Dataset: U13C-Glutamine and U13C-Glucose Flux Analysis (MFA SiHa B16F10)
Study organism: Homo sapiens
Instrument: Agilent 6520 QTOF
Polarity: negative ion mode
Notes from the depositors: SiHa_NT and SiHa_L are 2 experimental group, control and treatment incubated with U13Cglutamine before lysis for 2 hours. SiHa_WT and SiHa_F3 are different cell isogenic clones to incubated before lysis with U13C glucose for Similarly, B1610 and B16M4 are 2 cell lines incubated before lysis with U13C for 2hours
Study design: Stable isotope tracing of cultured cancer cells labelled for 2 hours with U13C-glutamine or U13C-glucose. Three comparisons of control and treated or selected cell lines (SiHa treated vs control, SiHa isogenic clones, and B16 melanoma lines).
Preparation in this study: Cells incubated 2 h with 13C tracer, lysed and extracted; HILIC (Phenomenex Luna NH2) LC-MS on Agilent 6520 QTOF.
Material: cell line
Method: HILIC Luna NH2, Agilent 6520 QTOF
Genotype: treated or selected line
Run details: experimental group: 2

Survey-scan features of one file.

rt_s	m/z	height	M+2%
1585	330.899	1.2e3	-
1585	794.737	9.8e2	-
1586	256.879	1.1e3	-
1587	544.847	1.7e3	-
1587	350.908	1.3e3	-
1588	514.946	1.3e3	-
1588	417.871	1.3e3	-
1588	839.744	1.2e3	-
1590	603.814	1.1e3	-
1590	286.915	1.1e3	-
1591	659.790	1.3e3	-
1592	276.926	1.7e3	-
1592	296.886	1.4e3	-
1592	559.812	1.4e3	-
1592	192.903	1.3e3	-
1593	630.793	2.1e3	53
1593	332.884	2.1e3	-
1593	176.936	1.6e3	-
1593	812.748	1.6e3	-
1593	193.056	1.2e3	-
1593	443.872	1.1e3	-
1593	356.856	9.8e2	-
1594	374.855	2.3e3	-
1594	512.792	1.2e3	-
1595	672.753	1.7e3	-
1595	235.923	1.7e3	-
1595	208.073	1.2e3	-
1595	727.785	1.1e3	-
1595	264.006	1.1e3	-
1596	734.770	3.0e3	-
1596	177.040	1.5e3	-
1596	555.813	1.2e3	-
1596	493.804	1.0e3	-
1597	285.094	1.6e3	-
1597	120.037	1.3e3	-
1597	691.975	1.2e3	-
1597	654.758	1.2e3	-
1597	611.789	1.2e3	-
1598	317.891	2.3e3	-
1598	708.776	1.8e3	-
1598	673.773	1.2e3	-
1598	715.763	1.1e3	-
1599	598.824	1.4e3	-
1599	698.759	1.3e3	-
1599	216.912	1.0e3	-
1600	595.797	3.0e3	-
1600	208.937	1.2e3	-
1601	554.817	3.0e3	-
1601	658.791	2.4e3	-
1602	516.808	2.7e3	-
1602	400.863	2.1e3	-
1602	373.863	1.7e3	-
1602	210.920	1.5e3	-
1602	538.807	1.4e3	-
1602	654.749	1.3e3	-
1603	313.902	1.4e3	-
1603	256.873	1.2e3	-
1603	350.909	1.1e3	-
1604	175.958	1.7e3	-
1604	736.763	1.2e3	-
1606	492.801	2.9e3	-
1606	491.802	2.8e3	-
1606	317.895	2.1e3	-
1606	672.752	1.8e3	-
1606	598.815	1.4e3	-
1606	561.811	1.1e3	-
1607	614.784	1.7e3	-
1607	296.885	1.6e3	-
1607	235.110	1.1e3	-
1607	330.852	1.1e3	-
1607	417.874	1.0e3	-
1608	806.987	2.7e3	-
1608	459.306	1.3e3	-
1608	691.979	1.2e3	-
1609	508.812	1.6e3	-
1609	157.946	1.2e3	-
1609	493.800	1.0e3	-
1609	519.317	1.0e3	-
1610	174.058	2.7e3	-
1611	390.965	2.0e3	-
1612	628.747	1.7e3	-
1612	276.930	1.6e3	-
1612	256.874	1.1e3	-
1613	296.888	1.5e3	-
1613	404.227	1.3e3	-
1613	635.367	1.1e3	-
1613	592.322	1.1e3	-
1614	551.790	1.5e3	-
1614	682.359	1.1e3	-
1614	647.362	9.8e2	-
1615	373.867	1.9e3	-
1615	215.915	1.1e3	-
1615	715.382	1.1e3	-
1615	564.337	1.0e3	-
1616	374.856	1.7e3	-
1616	177.043	1.5e3	-
1616	609.355	1.1e3	-
1617	345.014	1.9e3	-
1617	330.998	1.9e3	-
1617	296.884	1.6e3	-
1617	355.856	1.3e3	-
1617	623.361	1.2e3	-
1617	474.287	1.0e3	-
1617	635.359	9.9e2	-
1618	447.279	1.9e3	-
1618	418.249	1.2e3	-
1619	489.293	1.5e3	-
1619	192.070	1.4e3	-
1619	657.352	1.2e3	-
1619	669.373	1.2e3	-
1619	592.327	1.0e3	-
1620	673.368	1.2e3	-
1620	460.294	1.1e3	-
1621	701.381	1.6e3	-
1621	617.356	1.4e3	-
1621	644.359	1.3e3	-
1621	685.366	1.2e3	-
1621	157.124	1.2e3	-
1621	621.354	1.0e3	-
1621	517.313	9.9e2	-
1622	268.156	1.6e3	-
1622	417.272	1.3e3	-
1622	683.367	1.2e3	-
1622	689.370	1.1e3	-
1622	495.306	1.1e3	-
1622	313.986	1.1e3	-
1622	377.188	1.0e3	-
1622	494.287	1.0e3	-
1622	669.363	1.0e3	-
1622	596.791	1.0e3	-
1623	432.264	2.5e3	-
1623	276.878	2.4e3	-
1623	607.380	2.4e3	-
1623	717.387	1.2e3	-
1623	434.279	1.1e3	-
1623	465.277	1.1e3	-
1624	285.048	2.9e3	-
1624	304.170	1.6e3	-
1624	519.327	1.4e3	-
1624	645.350	1.3e3	-
1624	435.274	1.3e3	-
1624	659.359	1.3e3	-
1624	509.308	1.1e3	-
1625	476.305	1.3e3	-
1625	625.354	1.3e3	-
1625	171.140	1.2e3	-
1625	423.270	1.0e3	-
1625	641.348	1.0e3	-
1625	783.421	1.0e3	-
1626	581.363	1.5e3	-
1626	404.230	1.4e3	-
1626	700.380	1.3e3	-
1626	618.349	9.9e2	-
1627	473.292	1.8e3	-
1627	491.300	1.4e3	-
1627	347.211	1.2e3	-
1627	737.362	9.8e2	-
1628	236.176	3.1e3	-
1628	608.374	1.2e3	-
1628	270.936	1.1e3	-
1628	434.287	1.1e3	-
1628	477.287	1.1e3	-
1628	313.236	1.0e3	-
1629	408.991	2.4e3	-
1629	460.303	1.3e3	-
1629	313.902	1.3e3	-
1629	474.294	1.2e3	-
1629	735.372	1.2e3	-
1629	315.253	1.1e3	-
1630	643.363	2.0e3	-
1630	177.039	1.8e3	-
1630	448.269	1.7e3	-
1630	293.176	1.4e3	-
1630	430.977	1.3e3	-
1630	700.389	1.2e3	-
1630	192.904	1.1e3	-
1630	493.308	1.1e3	-
1631	330.995	2.9e3	-
1631	418.247	1.3e3	-
1631	519.332	1.3e3	-
1631	460.297	1.2e3	-
1632	427.002	3.0e3	19
1632	461.290	2.4e3	-
1632	195.027	1.7e3	-
1632	199.171	1.7e3	-
1632	406.245	1.5e3	-
1632	235.924	1.4e3	-
1632	217.102	1.3e3	-
1632	350.089	1.3e3	-
1632	673.369	1.2e3	-
1632	314.887	1.2e3	-
1632	486.968	1.1e3	-
1632	453.000	1.1e3	-
1632	434.278	1.1e3	-
1632	791.400	9.9e2	-
1633	475.303	2.4e3	-
1633	699.388	2.2e3	-
1633	345.014	2.0e3	-
1633	380.977	1.5e3	-
1633	235.113	1.4e3	-
1633	483.307	1.3e3	-
1633	444.971	1.2e3	-
1633	591.333	1.2e3	-
1633	673.361	1.1e3	-
1634	447.275	2.5e3	-
1634	459.307	2.4e3	-
1634	494.964	1.6e3	-
1635	409.993	1.1e3	-
1635	269.212	1.1e3	-
1636	449.289	2.7e3	-
1636	609.355	1.4e3	-
1636	450.286	1.2e3	-
1636	462.278	1.0e3	-
1636	327.029	9.8e2	-
1637	325.032	1.7e3	-
1637	417.269	1.4e3	-
1637	196.995	1.4e3	-
1637	269.216	1.1e3	-
1637	239.061	1.1e3	-
1638	413.874	2.1e3	-
1638	295.159	1.3e3	-
1638	659.357	1.1e3	-
1639	439.114	2.3e3	-
1639	430.971	1.5e3	-
1639	445.277	1.0e3	-
1641	434.288	1.3e3	-
1641	517.088	1.1e3	-
1642	194.906	2.0e3	-
1642	473.289	1.9e3	-
1642	423.042	1.4e3	-
1642	489.294	1.2e3	-
1643	423.034	1.3e3	-
1643	323.191	1.2e3	-
1643	150.936	1.1e3	-
1644	276.879	2.2e3	-
1644	279.163	1.3e3	-
1644	377.191	1.0e3	-
1645	194.935	3.0e3	-
1645	361.189	1.7e3	-
1645	261.129	1.5e3	-
1645	520.844	1.0e3	-
1645	380.973	1.0e3	-
1646	390.251	1.4e3	-
1646	277.122	1.0e3	-
1647	276.882	1.7e3	-
1647	314.885	1.1e3	-
1649	177.037	1.7e3	-
1649	448.264	1.3e3	-
1649	477.293	1.1e3	-
1650	192.070	1.9e3	-
1650	391.274	1.3e3	-
1651	264.006	2.0e3	-
1651	699.389	1.2e3	-
1652	413.872	2.4e3	-
1652	519.110	1.7e3	-
1652	474.286	9.9e2	-
1654	463.279	1.2e3	-
1655	313.990	9.8e2	-
1657	168.964	1.6e3	-
1657	364.890	1.3e3	-
1658	318.149	1.6e3	-
1658	595.784	1.2e3	-
1658	293.173	1.1e3	-
1658	519.325	1.1e3	-
1658	457.283	1.0e3	-
1660	604.066	1.4e3	-
1660	120.035	1.2e3	-
1660	176.934	1.0e3	-
1661	468.169	1.6e3	-
1662	439.114	1.3e3	-
1662	448.266	1.3e3	-
1662	390.256	1.1e3	-
1663	427.137	1.4e3	-
1663	168.966	1.2e3	-
1664	603.065	2.4e3	41
1665	600.238	1.8e3	-
1665	196.993	1.8e3	-
1665	345.012	1.7e3	-
1665	445.131	1.3e3	-
1665	419.081	1.1e3	-
1666	311.112	1.9e3	-
1666	177.040	1.9e3	-
1666	595.778	1.3e3	-
1666	707.042	1.1e3	-
1667	647.073	1.9e3	-
1667	276.882	1.6e3	-
1667	587.107	1.3e3	-
1667	150.936	1.3e3	-
1667	291.102	1.1e3	-
1667	570.101	9.9e2	-
1668	285.048	2.3e3	-
1668	233.047	1.4e3	-
1668	476.295	1.0e3	-
1669	707.034	1.3e3	-
1669	217.101	1.3e3	-
1669	427.142	1.2e3	-
1669	546.102	1.1e3	-
1670	146.029	2.1e3	-
1670	569.097	2.0e3	-
1670	463.280	1.2e3	-
1671	194.929	2.8e3	-
1671	648.075	1.1e3	-
1672	480.182	1.7e3	-
1672	494.953	1.4e3	-
1672	340.895	1.4e3	-
1672	639.781	1.0e3	-
1673	473.290	1.3e3	-
1673	120.038	1.0e3	-
1674	270.936	1.2e3	-
1674	325.031	1.1e3	-
1675	318.150	1.5e3	-
1675	551.819	1.2e3	-
1675	655.797	1.0e3	-
1676	194.905	2.3e3	-
1676	433.137	1.1e3	-
1676	659.196	1.1e3	-
1676	657.792	1.0e3	-
1677	455.835	2.9e3	-
1677	334.145	1.6e3	-
1677	519.321	1.0e3	-
1677	379.907	1.0e3	-
1679	437.971	1.1e3	-
1679	276.928	1.1e3	-
1680	595.784	1.4e3	-
1680	293.178	1.2e3	-
1680	332.981	9.8e2	-
1681	413.826	2.8e3	-
1681	265.005	1.6e3	-
1681	270.939	1.2e3	-
1681	459.303	1.1e3	-
1681	291.102	1.1e3	-
1682	413.875	3.1e3	-
1682	320.886	1.1e3	-
1683	399.863	2.6e3	-
1683	275.880	1.6e3	-
1683	459.830	1.2e3	-
1683	202.057	1.0e3	-
1683	410.248	1.0e3	-
1684	390.308	1.1e3	-
1684	199.170	1.1e3	-
1684	377.188	1.1e3	-
1684	380.970	1.0e3	-
1685	439.877	3.1e3	-
1685	480.178	3.0e3	-
1685	205.161	1.9e3	-
1686	441.872	2.5e3	-
1686	537.806	1.7e3	-
1686	515.151	1.4e3	-
1686	469.245	1.0e3	-
1687	481.182	1.6e3	-
1688	233.046	1.5e3	-
1689	177.039	2.0e3	-
1689	357.996	1.3e3	-
1689	400.862	1.2e3	-
1689	639.784	1.1e3	-
1690	210.927	2.9e3	-
1690	499.844	1.8e3	-
1690	502.837	1.4e3	-
1690	435.970	9.8e2	-
1691	577.819	2.5e3	-
1691	317.893	1.5e3	-
1691	319.888	1.4e3	-
1691	514.947	1.2e3	-
1692	146.028	2.0e3	-
1692	375.003	1.1e3	-
1693	417.872	9.9e2	-
1694	285.048	2.8e3	-
1694	520.848	2.1e3	-
1694	481.176	1.5e3	-
1694	478.838	1.4e3	-
1694	261.127	1.4e3	-
1694	270.938	1.1e3	-
1695	265.004	1.7e3	-
1695	816.575	1.5e3	-
1695	273.010	1.1e3	-
1695	516.798	1.0e3	-
1695	360.938	1.0e3	-
1695	199.172	1.0e3	-
1696	519.849	3.0e3	-
1696	560.808	1.2e3	-
1697	195.033	2.6e3	-
1697	233.043	1.5e3	-
1697	150.936	1.1e3	-
1697	254.907	1.1e3	-
1697	404.231	1.1e3	-
1698	442.870	2.0e3	-
1698	638.783	1.9e3	-
1700	499.844	1.9e3	-
1700	494.949	1.7e3	-
1700	475.293	1.2e3	-
1701	430.976	1.0e3	-
1702	763.176	1.1e3	-
1703	194.938	2.6e3	-
1703	120.036	1.2e3	-
1703	314.896	1.0e3	-
1704	333.269	2.5e3	-
1704	194.905	2.1e3	-
1704	177.041	2.0e3	-
1704	656.792	1.9e3	-
1705	434.971	2.8e3	-
